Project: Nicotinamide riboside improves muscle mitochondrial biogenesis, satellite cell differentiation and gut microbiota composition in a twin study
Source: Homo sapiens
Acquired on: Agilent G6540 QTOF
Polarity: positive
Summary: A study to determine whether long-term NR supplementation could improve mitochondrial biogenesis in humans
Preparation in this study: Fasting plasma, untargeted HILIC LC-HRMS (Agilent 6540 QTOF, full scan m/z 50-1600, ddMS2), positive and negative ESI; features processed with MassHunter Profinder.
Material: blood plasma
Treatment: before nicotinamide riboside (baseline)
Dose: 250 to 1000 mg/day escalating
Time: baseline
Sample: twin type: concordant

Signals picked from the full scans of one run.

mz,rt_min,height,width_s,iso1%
89.060,5.35,4.9e2,16,-
537.535,5.35,4.3e2,8,-
281.196,5.36,8.5e2,6,-
569.382,5.36,4.7e2,21,-
528.198,5.36,4.6e2,4,-
132.102,5.37,2.1e3,6,-
406.329,5.37,1.1e3,27,-
225.131,5.37,9.1e2,15,-
513.420,5.37,5.6e2,30,-
472.171,5.37,5.5e2,13,-
145.985,5.37,4.7e2,16,-
226.191,5.37,3.9e2,7,-
237.170,5.38,9.4e2,16,-
702.535,5.38,4.3e2,20,-
644.494,5.38,3.7e2,12,-
384.346,5.38,3.7e2,7,-
376.300,5.39,1.1e3,4,-
289.071,5.39,6.1e2,7,-
469.391,5.39,4.7e2,26,-
145.049,5.39,4.5e2,5,-
686.438,5.40,7.7e2,10,-
658.507,5.40,6.8e2,7,-
143.081,5.40,5.2e2,7,-
168.062,5.40,4.0e2,5,-
413.266,5.41,1.8e3,21,-
189.123,5.41,8.3e2,2,-
394.162,5.41,6.4e2,3,-
243.289,5.41,5.0e2,9,-
359.124,5.42,1.9e3,21,-
212.146,5.42,1.2e3,12,-
266.173,5.42,8.3e2,18,-
114.055,5.42,5.0e2,7,-
288.091,5.42,4.9e2,10,-
265.022,5.42,4.4e2,14,-
153.137,5.42,4.1e2,7,-
140.068,5.43,1.7e3,21,-
221.027,5.43,1.6e3,12,-
80.948,5.43,1.5e3,13,-
79.990,5.43,8.4e2,13,-
82.945,5.43,6.7e2,13,-
187.058,5.43,5.4e2,9,-
334.137,5.43,4.9e2,20,-
387.123,5.43,4.9e2,7,-
179.128,5.43,4.5e2,6,-
453.398,5.43,4.3e2,6,-
478.229,5.43,4.1e2,10,-
157.135,5.43,3.7e2,12,-
244.080,5.44,5.0e2,9,-
217.107,5.44,4.9e2,8,-
138.057,5.44,4.5e2,21,-
135.044,5.44,4.2e2,7,-
251.187,5.45,5.7e2,4,-
188.103,5.46,8.2e2,4,-
225.134,5.46,6.7e2,3,-
228.200,5.46,5.7e2,5,-
457.162,5.46,3.8e2,7,-
377.323,5.47,7.1e2,14,-
367.143,5.47,7.1e2,12,-
156.113,5.47,4.5e2,9,-
615.489,5.47,3.9e2,13,-
501.199,5.48,1.7e3,18,42
115.085,5.48,5.0e2,15,-
394.165,5.48,5.0e2,11,-
358.307,5.48,4.4e2,15,-
145.097,5.49,1.8e3,4,-
199.127,5.49,1.2e3,15,-
416.147,5.49,1.1e3,17,-
386.125,5.49,9.1e2,20,-
375.137,5.49,7.7e2,2,-
175.107,5.49,5.7e2,3,-
152.071,5.49,5.0e2,5,-
237.235,5.49,4.9e2,4,-
263.070,5.49,4.0e2,6,-
145.050,5.49,3.8e2,5,-
198.127,5.50,2.1e3,178,-
195.074,5.50,2.1e3,3,-
391.102,5.50,1.5e3,10,-
150.112,5.50,6.4e2,16,-
537.531,5.50,4.0e2,5,-
171.186,5.50,3.7e2,19,-
685.435,5.51,1.0e3,20,-
310.308,5.51,9.2e2,4,-
469.390,5.51,5.3e2,8,-
572.236,5.51,4.7e2,11,-
391.341,5.51,3.9e2,9,-
412.087,5.52,6.2e2,12,-
156.949,5.52,5.4e2,4,-
429.055,5.52,5.0e2,8,-
226.189,5.52,3.8e2,4,-
388.352,5.52,3.7e2,6,-
180.087,5.53,1.9e3,12,-
413.084,5.53,1.6e3,14,-
145.985,5.53,6.6e2,5,-
390.104,5.53,5.9e2,7,-
429.242,5.53,3.8e2,8,-
161.092,5.54,8.6e2,4,-
265.114,5.54,4.0e2,3,-
226.162,5.55,7.0e2,4,-
114.055,5.56,8.2e2,4,-
155.118,5.56,5.0e2,10,-
322.285,5.56,4.9e2,11,-
165.112,5.56,4.5e2,9,-
156.113,5.56,4.1e2,10,-
272.231,5.57,5.0e2,7,-
281.196,5.57,4.9e2,16,-
114.064,5.57,4.1e2,6,-
295.001,5.58,1.9e3,4,-
567.012,5.58,1.1e3,2,-
295.211,5.58,7.2e2,21,-
308.295,5.58,6.2e2,17,-
187.058,5.58,6.1e2,5,-
383.395,5.58,5.8e2,5,-
185.959,5.58,5.8e2,4,-
457.967,5.58,5.8e2,2,-
157.134,5.58,3.8e2,5,-
441.999,5.59,2.2e3,3,-
251.037,5.59,1.9e3,2,-
545.030,5.59,1.9e3,2,-
316.983,5.59,1.6e3,4,-
670.046,5.59,1.3e3,2,-
278.126,5.59,1.2e3,3,-
143.048,5.59,1.1e3,2,-
512.419,5.59,9.2e2,4,-
525.046,5.59,7.2e2,2,-
610.976,5.59,6.6e2,3,-
231.084,5.59,4.8e2,18,-
392.289,5.59,4.3e2,4,-
463.980,5.60,1.2e3,3,-
174.122,5.60,3.9e2,9,-
279.162,5.60,3.9e2,9,-
382.379,5.61,1.3e3,7,-
197.130,5.61,4.7e2,8,-
679.507,5.61,4.5e2,4,-
212.173,5.61,3.9e2,6,-
272.234,5.63,5.8e2,8,-
196.127,5.63,5.5e2,9,-
145.076,5.63,3.9e2,15,-
169.061,5.64,3.8e2,6,-
173.079,5.66,1.3e3,4,-
360.326,5.66,9.4e2,3,-
628.496,5.66,4.7e2,6,-
300.201,5.66,3.8e2,6,-
413.267,5.67,1.8e3,4,-
90.976,5.67,1.6e3,4,-
158.964,5.67,1.3e3,6,-
294.939,5.67,1.2e3,3,-
140.069,5.67,1.0e3,4,-
105.042,5.67,9.4e2,6,-
216.923,5.67,5.6e2,3,-
559.516,5.67,5.2e2,38,-
450.319,5.67,5.0e2,3,-
378.326,5.67,4.3e2,5,-
277.088,5.68,9.8e2,2,-
361.020,5.68,8.3e2,9,-
142.097,5.68,7.5e2,10,-
217.105,5.68,7.1e2,4,-
133.983,5.68,6.9e2,5,-
189.123,5.68,6.0e2,3,-
80.947,5.68,5.3e2,8,-
317.057,5.69,1.4e3,12,-
350.326,5.69,1.3e3,111,-
392.286,5.69,7.1e2,9,-
161.127,5.69,6.6e2,2,-
237.231,5.69,6.2e2,5,-
243.288,5.69,5.5e2,8,-
105.074,5.69,5.1e2,5,-
469.394,5.69,5.0e2,15,-
117.066,5.69,3.8e2,6,-
56.049,5.70,1.8e3,4,-
784.528,5.70,8.7e2,5,-
226.160,5.70,8.6e2,10,-
129.065,5.70,8.4e2,4,-
339.039,5.70,8.0e2,8,-
134.966,5.70,6.5e2,5,-
501.198,5.70,5.1e2,7,-
282.933,5.70,4.6e2,4,-
158.155,5.70,3.9e2,6,-
227.174,5.71,9.6e2,5,-
146.080,5.71,5.8e2,4,-
377.326,5.72,6.3e2,15,-
219.135,5.72,5.5e2,4,-
336.320,5.72,4.9e2,5,-
179.127,5.72,4.7e2,11,-
557.444,5.72,4.0e2,13,-
142.948,5.72,3.8e2,4,-
212.146,5.73,9.0e2,18,-
584.473,5.73,8.3e2,39,-
203.102,5.73,7.8e2,5,-
129.102,5.73,6.9e2,13,-
395.354,5.73,6.2e2,4,-
425.367,5.73,6.1e2,12,-
658.509,5.73,5.8e2,27,43
312.325,5.73,5.3e2,14,-
438.128,5.73,4.6e2,4,-
190.117,5.73,4.0e2,4,-
189.088,5.73,4.0e2,4,-
187.058,5.73,4.0e2,4,-
601.469,5.73,3.8e2,4,-
311.311,5.74,5.5e2,11,-
428.382,5.74,5.2e2,5,-
785.529,5.74,4.5e2,4,-
363.310,5.74,4.4e2,8,-
309.228,5.76,7.6e2,10,-
150.113,5.76,7.3e2,17,-
170.032,5.77,7.9e2,2,-
155.118,5.77,3.9e2,10,-
136.048,5.78,1.5e3,2,-
114.066,5.78,1.2e3,5,-
176.041,5.78,9.4e2,2,-
227.178,5.78,6.9e2,6,-
794.522,5.78,6.1e2,2,-
409.373,5.78,4.5e2,6,-
351.329,5.78,3.8e2,24,-
168.123,5.80,1.1e3,32,-
243.206,5.80,4.1e2,5,-
234.221,5.80,3.8e2,11,-
512.415,5.81,1.2e3,39,-
453.400,5.81,5.6e2,7,-
209.137,5.81,5.3e2,27,-
125.071,5.81,4.8e2,4,-
135.043,5.81,4.7e2,5,-
288.290,5.82,1.5e3,43,-
193.143,5.82,1.1e3,12,-
295.213,5.82,9.1e2,7,-
212.103,5.83,1.2e3,3,-
174.121,5.83,5.2e2,4,-
169.098,5.83,4.9e2,17,-
167.012,5.83,4.5e2,12,-
180.085,5.84,1.5e3,6,-
89.060,5.84,7.5e2,3,-
223.152,5.84,7.4e2,6,-
138.057,5.84,5.7e2,3,-
156.111,5.84,5.5e2,7,-
139.050,5.84,4.3e2,13,-
538.537,5.84,4.1e2,21,-
259.094,5.84,3.8e2,4,-
152.100,5.84,3.7e2,7,-
86.060,5.85,2.0e3,2,-
161.092,5.85,1.4e3,2,-
119.088,5.85,9.3e2,13,-
251.186,5.85,8.3e2,7,-
752.502,5.85,7.4e2,3,-
114.055,5.85,5.8e2,3,-
257.221,5.85,4.0e2,6,-
284.295,5.86,1.7e3,20,-
180.088,5.86,1.0e3,7,-
406.105,5.86,9.3e2,4,-
416.149,5.86,4.5e2,7,-
396.361,5.86,4.3e2,6,-
105.041,5.86,4.2e2,7,-
211.106,5.87,1.0e3,3,-
189.087,5.87,8.8e2,12,-
282.279,5.87,6.0e2,14,-
203.064,5.87,5.5e2,20,-
256.175,5.87,5.5e2,17,-
208.132,5.87,5.4e2,9,-
679.513,5.87,4.1e2,5,-
308.294,5.88,9.6e2,19,-
288.227,5.88,4.6e2,6,-
702.534,5.88,4.2e2,17,-
198.088,5.89,1.0e3,4,-
435.321,5.89,6.3e2,9,-
571.460,5.89,6.0e2,20,-
615.485,5.89,4.7e2,16,-
111.055,5.89,4.2e2,11,-
239.149,5.90,1.1e3,15,-
173.080,5.90,5.1e2,6,-
112.038,5.90,5.0e2,9,-
133.080,5.90,4.4e2,9,-
231.084,5.90,4.0e2,6,-
198.086,5.91,1.1e3,5,-
428.333,5.91,4.7e2,6,-
181.135,5.91,4.5e2,12,-
143.155,5.91,4.1e2,5,-
644.494,5.91,3.8e2,37,-
225.128,5.92,7.1e2,7,-
377.327,5.92,6.1e2,15,-
58.064,5.92,4.0e2,5,-
116.070,5.93,6.2e2,10,-
114.064,5.93,5.4e2,6,-
165.109,5.93,5.0e2,12,-
311.311,5.93,4.0e2,6,-
157.170,5.94,1.6e3,12,-
527.434,5.94,7.8e2,13,-
276.198,5.94,4.9e2,6,-
261.144,5.95,1.6e3,2,-
148.097,5.95,7.4e2,6,-
199.131,5.95,5.5e2,4,-
281.196,5.95,4.6e2,15,-
211.144,5.95,4.5e2,4,-
383.398,5.96,8.8e2,3,-
428.337,5.96,4.9e2,26,-
142.948,5.96,3.8e2,22,-
483.407,5.97,9.8e2,23,-
458.098,5.97,6.7e2,4,-
162.076,5.97,5.2e2,7,-
497.425,5.97,4.9e2,21,-
146.081,5.98,8.2e2,9,-
272.234,5.98,6.2e2,6,-
707.490,5.98,5.7e2,13,-
416.143,5.98,5.0e2,4,-
115.086,5.98,4.4e2,7,-
322.285,5.98,4.3e2,4,-
56.049,5.99,1.9e3,4,-
164.029,5.99,1.8e3,4,-
436.114,5.99,6.1e2,4,-
513.418,5.99,5.2e2,36,-
156.112,5.99,4.6e2,6,-
195.185,6.00,6.5e2,8,-
256.173,6.00,4.6e2,9,-
428.385,6.00,4.1e2,10,-
354.337,6.00,3.8e2,11,-
125.107,6.01,1.6e3,51,-
189.123,6.01,7.5e2,2,-
187.058,6.01,5.5e2,13,-
165.111,6.01,5.4e2,7,-
216.969,6.01,4.9e2,6,-
158.155,6.01,4.3e2,5,-
143.154,6.02,8.3e2,3,-
150.113,6.02,6.8e2,15,-
196.124,6.02,3.9e2,4,-
187.107,6.03,1.1e3,4,-
251.185,6.03,7.0e2,23,-
203.111,6.03,6.0e2,12,-
311.315,6.03,5.7e2,16,-
391.339,6.03,4.6e2,8,-
142.095,6.03,3.8e2,4,-
439.382,6.04,9.1e2,13,-
193.142,6.04,8.0e2,7,-
182.985,6.04,5.1e2,15,-
229.199,6.04,4.5e2,21,-
226.158,6.05,8.2e2,13,-
184.072,6.05,7.9e2,7,-
336.317,6.05,7.3e2,9,-
145.985,6.05,5.7e2,20,-
237.234,6.05,5.0e2,9,-
339.038,6.06,5.5e2,16,-
124.040,6.06,4.8e2,6,-
316.322,6.06,4.7e2,56,-
378.326,6.06,4.7e2,10,-
172.077,6.07,4.6e2,4,-
167.013,6.07,4.4e2,5,-
416.147,6.08,5.4e2,9,-
571.460,6.08,5.1e2,29,-
453.398,6.08,5.0e2,6,-
149.023,6.08,5.0e2,4,-
708.504,6.08,4.7e2,18,71
395.356,6.09,6.5e2,4,-
155.082,6.09,6.1e2,26,-
557.448,6.09,3.7e2,11,-
279.688,6.10,6.3e2,4,-
257.222,6.10,4.8e2,8,-
409.372,6.10,4.2e2,22,-
59.060,6.10,3.8e2,4,-
382.379,6.11,1.3e3,6,-
198.159,6.11,1.0e3,6,-
158.153,6.11,8.3e2,3,-
367.150,6.12,1.4e3,3,-
435.321,6.12,9.4e2,21,-
413.267,6.12,8.8e2,9,-
322.287,6.12,4.8e2,15,-
223.153,6.12,4.8e2,16,-
182.136,6.12,4.1e2,6,-
199.127,6.13,6.0e2,4,-
166.123,6.13,4.6e2,6,-
161.092,6.13,4.5e2,7,-
289.294,6.13,4.3e2,6,-
282.279,6.14,4.1e2,10,-
380.337,6.15,1.1e3,68,-
152.037,6.16,1.3e3,2,-
244.191,6.16,9.0e2,11,-
158.964,6.16,6.9e2,10,-
114.056,6.16,4.8e2,13,-
197.127,6.16,4.8e2,5,-
112.039,6.17,4.2e2,13,-
152.117,6.18,7.9e2,4,-
227.156,6.18,6.1e2,5,-
226.182,6.18,5.0e2,7,-
157.133,6.18,4.8e2,21,-
181.134,6.18,4.6e2,5,-
336.315,6.19,6.5e2,11,-
237.235,6.19,4.9e2,3,-
223.988,6.20,7.0e2,9,-
165.111,6.20,4.9e2,5,-
111.092,6.20,4.7e2,6,-
256.177,6.20,4.1e2,3,-
436.340,6.21,9.1e2,30,-
134.966,6.21,4.9e2,4,-
541.451,6.21,4.9e2,20,-
378.330,6.21,4.4e2,4,-
663.455,6.22,1.4e3,10,-
276.196,6.22,6.8e2,9,-
199.136,6.22,6.2e2,4,-
114.066,6.23,3.8e2,6,-
145.097,6.24,6.6e2,4,-
64.016,6.25,1.7e3,29,-
162.114,6.25,7.9e2,11,-
428.382,6.25,5.4e2,7,-
116.071,6.25,4.5e2,9,-
162.076,6.26,1.2e3,6,-
